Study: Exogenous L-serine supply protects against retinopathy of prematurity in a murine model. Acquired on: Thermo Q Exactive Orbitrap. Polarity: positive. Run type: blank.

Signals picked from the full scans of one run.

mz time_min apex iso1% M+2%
178.0082 11.30 2.0e4 - -
88.0398 11.30 1.4e4 - -
199.9900 11.30 1.0e4 - -
183.0186 11.30 9.9e3 - -
164.1278 11.30 6.5e3 - -
187.1437 11.30 5.9e3 - -
164.1359 11.30 5.8e3 - -
120.1020 11.33 1.8e4 - -
294.9717 11.33 7.8e3 - -
153.0906 11.33 6.2e3 - -
141.0507 11.33 5.8e3 - -
320.2423 11.35 6.6e3 - -
144.9510 11.39 3.0e4 - -
146.9485 11.39 1.5e4 - -
123.1168 11.39 1.0e4 - -
277.9815 11.39 9.4e3 - -
74.0857 11.39 7.0e3 - -
106.0519 11.39 6.5e3 - -
194.1170 11.42 2.4e4 - -
138.0659 11.42 6.1e3 - -
247.1079 11.44 4.3e4 - -
102.0553 11.44 2.0e4 - -
212.0425 11.44 7.3e3 - -
149.0634 11.44 6.0e3 - -
247.1658 11.44 6.0e3 - -
145.0969 11.44 5.8e3 - -
286.0409 11.46 1.1e4 - -
137.0456 11.49 1.8e4 - -
253.1467 11.49 1.1e4 - -
349.0536 11.49 1.1e4 - -
436.1956 11.49 6.1e3 - -
179.9774 11.49 5.5e3 - -
274.9308 11.51 8.3e3 - -
147.0549 11.51 6.4e3 - -
87.0558 11.51 5.6e3 - -
254.9745 11.53 1.6e4 - -
263.0818 11.55 3.1e4 - -
78.0677 11.55 2.4e4 - -
107.0657 11.55 2.0e4 - -
98.0604 11.55 8.9e3 - -
158.1648 11.55 8.9e3 - -
284.3303 11.55 6.4e3 - -
233.0625 11.55 6.3e3 - -
111.0806 11.55 6.1e3 - -
221.8258 11.55 5.8e3 - -
106.0522 11.55 5.6e3 - -
316.2838 11.55 5.6e3 - -
297.0214 11.58 2.3e4 - -
122.0567 11.58 9.3e3 - -
266.0739 11.58 8.9e3 - -
245.1853 11.58 7.8e3 - -
115.0867 11.58 6.8e3 - -
433.3303 11.58 5.8e3 - -
82.0656 11.60 7.2e3 - -
129.0658 11.60 7.1e3 - -
450.0178 11.62 1.8e4 - -
73.0847 11.62 7.5e3 - -
506.0130 11.62 7.1e3 - -
188.1752 11.62 6.7e3 - -
208.1268 11.62 6.4e3 - -
200.0579 11.62 6.3e3 - -
169.0395 11.62 5.8e3 - -
145.0134 11.65 3.7e4 - -
183.0981 11.65 3.0e4 - -
192.1589 11.65 7.3e3 - -
114.1130 11.65 6.0e3 - -
240.0041 11.67 7.4e3 - -
78.3570 11.67 7.1e3 - -
100.0509 11.67 6.6e3 - -
471.9999 11.67 6.5e3 - -
88.4582 11.67 6.0e3 - -
132.0654 11.69 2.7e4 - -
131.1177 11.69 7.3e3 - -
127.1229 11.69 5.9e3 - -
144.9499 11.72 3.3e4 - -
126.1277 11.72 1.6e4 - -
226.0911 11.72 6.4e3 - -
99.0920 11.74 4.5e4 - -
137.9836 11.74 1.4e4 - -
162.0756 11.76 8.9e3 - -
105.1025 11.76 8.4e3 - -
161.0917 11.79 2.8e4 - -
275.9271 11.79 1.2e4 - -
142.0861 11.79 6.6e3 - -
167.0253 11.79 6.2e3 - -
379.2371 11.79 6.1e3 - -
96.9955 11.79 6.0e3 - -
134.1174 11.81 8.5e3 - -
124.1120 11.81 7.9e3 - -
78.9562 11.83 1.3e4 - -
171.1124 11.83 1.0e4 - -
141.0507 11.83 7.2e3 - -
88.4582 11.83 5.5e3 - -
96.9577 11.86 1.9e4 - -
202.9210 11.86 1.0e4 - -
160.1077 11.86 8.5e3 - -
196.9539 11.86 7.5e3 - -
285.1468 11.86 7.5e3 - -
225.1955 11.86 6.3e3 - -
110.0602 11.86 6.2e3 - -
224.9875 11.86 6.1e3 - -
474.8925 11.86 6.0e3 - -
147.0549 11.86 5.5e3 - -
74.1087 11.88 7.6e3 - -
122.1061 11.88 6.6e3 - -
721.6439 11.88 5.8e3 - -
285.1185 11.88 5.5e3 - -
102.1280 11.90 4.5e4 - -
116.0819 11.90 8.9e3 - -
136.9496 11.90 6.6e3 - -
140.0210 11.90 6.1e3 - -
235.1686 11.90 5.8e3 - -
288.2749 11.93 7.1e3 - -
143.1541 11.95 7.3e3 - -
216.0348 11.95 6.6e3 - -
189.1592 11.95 6.1e3 - -
265.0027 11.95 5.5e3 - -
168.0763 11.97 4.0e4 - -
138.0579 11.97 3.9e4 - -
144.9502 11.97 3.4e4 - -
146.9474 11.97 1.5e4 - -
299.9635 11.97 8.7e3 - -
140.0816 11.97 7.9e3 - -
164.1359 11.97 5.9e3 - -
219.1333 11.97 5.8e3 - -
96.0115 11.97 5.7e3 - -
94.0624 12.00 2.9e4 - -
89.1078 12.00 2.5e4 - -
118.1227 12.00 1.1e4 - -
176.0913 12.00 6.8e3 - -
145.0137 12.04 3.4e4 - -
146.1649 12.04 1.1e4 - -
177.0873 12.04 7.2e3 - -
97.0288 12.04 6.0e3 - -
151.0611 12.06 5.9e3 - -
172.1691 12.09 1.0e4 - -
147.1125 12.09 6.1e3 - -
169.0580 12.11 2.3e4 - -
182.1647 12.11 6.1e3 - -
222.0242 12.11 5.5e3 - -
175.1185 12.13 2.7e4 - -
74.0854 12.13 8.7e3 - -
106.0528 12.13 6.1e3 - -
346.0402 12.13 5.7e3 - -
381.0784 12.16 2.1e4 - -
155.0423 12.16 1.8e4 - -
101.0712 12.16 1.7e4 - -
202.1908 12.16 1.1e4 - -
225.0938 12.16 8.5e3 - -
324.0583 12.16 8.3e3 - -
164.9201 12.16 8.1e3 - -
221.8265 12.16 6.1e3 - -
360.1489 12.18 1.4e4 - -
721.6434 12.18 5.7e3 - -
133.0606 12.20 2.7e4 - -
298.9019 12.20 1.8e4 - -
87.0558 12.20 7.2e3 - -
88.4577 12.20 5.9e3 - -
164.9297 12.22 2.3e4 - -
242.9066 12.22 7.5e3 - -
72.0450 12.22 7.0e3 - -
187.1436 12.22 6.5e3 - -
144.9506 12.25 3.4e4 - -
236.8986 12.25 1.4e4 - -
217.9495 12.25 1.1e4 - -
180.9034 12.25 7.2e3 - -
144.0653 12.25 6.9e3 - -
354.8971 12.25 6.4e3 - -
168.0288 12.25 6.3e3 - -
182.0807 12.25 6.0e3 - -
250.0855 12.25 5.9e3 - -
100.0396 12.25 5.8e3 - -
372.1495 12.27 1.3e4 - -
154.1335 12.27 1.1e4 - -
304.1234 12.27 1.0e4 - -
340.8832 12.27 8.5e3 - -
194.1018 12.27 7.0e3 - -
230.0951 12.27 6.6e3 - -
280.8913 12.27 5.6e3 - -
262.9061 12.29 1.4e4 - -
125.0759 12.29 7.5e3 - -
164.1278 12.29 6.5e3 - -
286.1127 12.29 5.9e3 - -
210.0966 12.32 3.7e4 - -
158.9216 12.32 1.0e4 - -
335.9003 12.32 9.3e3 - -
322.8727 12.32 9.3e3 - -
259.1897 12.32 7.1e3 - -
150.0263 12.32 6.5e3 - -
308.0901 12.32 5.8e3 - -
225.1954 12.32 5.6e3 - -
300.8908 12.34 3.8e4 - -
129.0658 12.34 1.7e4 - -
84.6686 12.34 7.5e3 - -
190.1261 12.37 1.3e4 - -
134.0446 12.37 7.2e3 - -
162.0757 12.37 6.5e3 - -
244.0921 12.37 6.1e3 - -
114.1119 12.37 5.9e3 - -
360.8574 12.39 1.1e4 - -
415.8666 12.39 8.2e3 - -
195.0871 12.39 6.8e3 - -
124.1120 12.39 6.8e3 - -
152.1067 12.39 5.9e3 - -
240.9896 12.41 4.4e4 - -
145.0137 12.41 3.5e4 - -
440.8239 12.41 1.4e4 - -
146.9486 12.41 1.2e4 - -
177.9571 12.41 1.1e4 - -
316.8647 12.41 1.0e4 - -
128.0817 12.41 6.6e3 - -
201.9967 12.41 6.4e3 - -
132.0946 12.41 5.9e3 - -
142.0497 12.41 5.7e3 - -
154.0971 12.41 5.7e3 - -
380.8571 12.43 2.3e4 - -
318.9668 12.43 2.2e4 - -
275.9337 12.43 1.6e4 - -
338.8756 12.43 1.0e4 - -
358.8750 12.43 7.8e3 - -
320.9558 12.43 6.9e3 - -
456.8266 12.43 6.6e3 - -
340.9301 12.46 3.0e4 - -
356.8860 12.46 2.3e4 - -
146.9476 12.46 1.5e4 - -
380.9225 12.46 1.4e4 - -
286.1502 12.46 1.2e4 - -
309.0158 12.46 8.6e3 - -
240.9242 12.46 7.3e3 - -
136.0867 12.46 6.2e3 - -
123.0804 12.46 6.1e3 - -
280.9633 12.48 3.6e4 - -
336.8931 12.48 1.4e4 - -
362.9117 12.48 8.4e3 - -
293.0970 12.48 7.1e3 - -
175.0902 12.48 5.6e3 - -
278.9744 12.50 4.2e4 - -
218.9836 12.50 4.0e4 - -
394.8709 12.50 9.2e3 - -
229.1429 12.50 7.5e3 - -
259.1222 12.50 7.0e3 - -
420.8961 12.50 7.0e3 - -
122.0080 12.50 6.8e3 - -
111.0748 12.53 1.6e4 - -
396.8599 12.53 1.1e4 - -
373.9105 12.53 8.7e3 - -
83.0496 12.53 7.5e3 - -
418.8418 12.53 7.2e3 - -
278.9090 12.55 4.2e4 - -
324.9271 12.55 1.3e4 - -
178.9578 12.55 1.3e4 - -
164.0907 12.55 9.5e3 - -
95.0608 12.57 1.9e4 - -
93.0451 12.57 1.8e4 - -
100.0559 12.57 8.4e3 - -
157.0734 12.57 8.2e3 - -
418.9074 12.57 8.1e3 - -
165.0490 12.57 7.6e3 - -
262.1390 12.57 6.2e3 - -
102.0715 12.59 1.1e4 - -
173.0804 12.59 9.7e3 - -
297.9157 12.59 8.4e3 - -
195.9677 12.59 8.2e3 - -
442.0416 12.59 8.1e3 - -
103.0868 12.59 6.5e3 - -
222.9792 12.62 3.3e4 - -
164.0843 12.62 2.7e4 - -
386.0462 12.62 2.0e4 - -
292.1202 12.62 8.7e3 - -
78.3571 12.62 6.9e3 - -
384.8937 12.62 6.6e3 - -
190.0502 12.62 6.6e3 - -
153.0906 12.62 6.5e3 - -
147.0549 12.62 6.3e3 - -
296.9607 12.62 5.9e3 - -
354.8659 12.62 5.9e3 - -
230.1392 12.62 5.8e3 - -
184.1804 12.62 5.7e3 - -
213.1261 12.64 1.2e4 - -
107.0857 12.64 7.4e3 - -
292.8937 12.64 7.2e3 - -
398.9330 12.64 6.4e3 - -
150.0263 12.64 6.2e3 - -
89.0683 12.66 1.7e4 - -
439.1412 12.66 8.1e3 - -
117.0759 12.66 7.6e3 - -
146.1172 12.66 5.9e3 - -
88.0398 12.68 2.5e4 - -
92.0468 12.68 1.6e4 - -
86.0646 12.68 9.7e3 - -
176.1025 12.71 2.8e4 - -
278.1239 12.71 1.3e4 - -
118.0499 12.71 6.9e3 - -
113.0347 12.71 6.4e3 - -
79.0436 12.73 2.1e4 - -
156.0416 12.73 6.5e3 - -
300.9563 12.75 1.8e4 - -
318.8917 12.75 1.5e4 - -
74.0856 12.75 7.5e3 - -
111.0806 12.75 6.7e3 - -
221.8271 12.75 6.1e3 - -
250.0855 12.75 5.8e3 - -
72.0450 12.75 5.7e3 - -
144.9507 12.78 3.3e4 - -
177.9605 12.78 2.1e4 - -
261.0363 12.78 1.4e4 - -
146.9483 12.78 1.3e4 - -
255.9376 12.78 1.1e4 - -
303.0107 12.78 8.0e3 - -
114.1125 12.78 7.1e3 - -
316.9507 12.78 6.3e3 - -
154.0999 12.78 6.2e3 - -
178.9652 12.78 5.9e3 - -
145.0969 12.78 5.6e3 - -
193.9875 12.80 2.0e4 - -
269.0233 12.80 1.2e4 - -
400.8968 12.80 8.6e3 - -
433.3305 12.80 7.8e3 - -
78.9847 12.80 7.2e3 - -
261.9634 12.80 7.1e3 - -
218.0237 12.80 6.9e3 - -
299.2572 12.80 6.8e3 - -
166.0141 12.80 6.3e3 - -
164.1359 12.80 6.1e3 - -
235.1685 12.80 5.6e3 - -
204.0861 12.82 8.2e3 - -
285.0001 12.82 7.1e3 - -
172.1691 12.82 6.4e3 - -
133.0276 12.84 4.5e4 - -
145.0139 12.84 3.1e4 - -
363.0146 12.84 1.1e4 - -
118.0612 12.84 9.4e3 - -
225.1954 12.84 7.0e3 - -
338.9410 12.87 1.7e4 - -
257.9317 12.87 1.3e4 - -
366.9085 12.87 1.3e4 - -
282.9458 12.87 7.3e3 - -
276.1070 12.87 6.5e3 - -
287.2361 12.87 5.7e3 - -
137.9830 12.89 4.3e4 - -
127.0977 12.89 3.8e4 - -
252.9763 12.89 2.7e4 - -
136.1025 12.89 1.6e4 - -
116.0108 12.89 8.9e3 - -
144.0652 12.89 6.0e3 - -
292.9411 12.91 2.3e4 - -
332.9151 12.91 1.2e4 - -
314.9046 12.91 1.2e4 - -
249.0446 12.91 1.0e4 - -
347.1440 12.91 9.1e3 - -
420.3180 12.91 8.0e3 - -
103.0868 12.91 8.0e3 - -
382.8360 12.91 7.3e3 - -
300.8814 12.91 6.9e3 - -
236.8891 12.91 6.8e3 - -
142.0497 12.91 6.3e3 - -
87.0558 12.91 6.1e3 - -
167.0367 12.91 6.1e3 - -
183.9646 12.91 6.0e3 - -
379.2371 12.91 6.0e3 - -
96.0560 12.91 5.8e3 - -
144.9341 12.91 5.6e3 - -
123.1167 12.91 5.6e3 - -
367.9700 12.93 8.2e3 - -
224.9875 12.93 8.1e3 - -
139.9876 12.93 6.1e3 - -
265.0027 12.93 6.0e3 - -
220.9152 12.95 2.3e4 - -
297.8966 12.95 1.1e4 - -
356.9515 12.95 8.3e3 - -
171.0872 12.95 6.6e3 - -
340.8644 12.95 6.1e3 - -
262.8871 12.98 4.1e4 - -
218.9741 12.98 2.3e4 - -
74.0719 12.98 2.1e4 - -
158.9121 12.98 2.0e4 - -
278.8610 12.98 1.8e4 - -
260.0004 12.98 1.2e4 - -
340.0800 12.98 1.2e4 - -
138.0911 12.98 7.4e3 - -
508.0022 12.98 6.7e3 - -
240.9050 12.98 6.3e3 - -
354.8969 12.98 6.2e3 - -
164.9201 13.02 2.1e4 - -
204.0136 13.02 6.2e3 - -
111.1170 13.07 6.9e3 - -
200.1275 13.07 5.7e3 - -
221.8279 13.07 5.6e3 - -
120.9662 13.09 3.0e4 - -
310.1307 13.09 1.9e4 - -
179.9817 13.09 1.4e4 - -
308.0902 13.09 1.1e4 - -
81.0704 13.09 8.1e3 - -
263.9668 13.09 7.0e3 - -
330.0760 13.09 6.3e3 - -
126.0747 13.09 6.0e3 - -
244.0921 13.09 6.0e3 - -
110.0602 13.09 5.9e3 - -
244.0393 13.11 3.0e4 - -
321.9511 13.11 2.8e4 - -
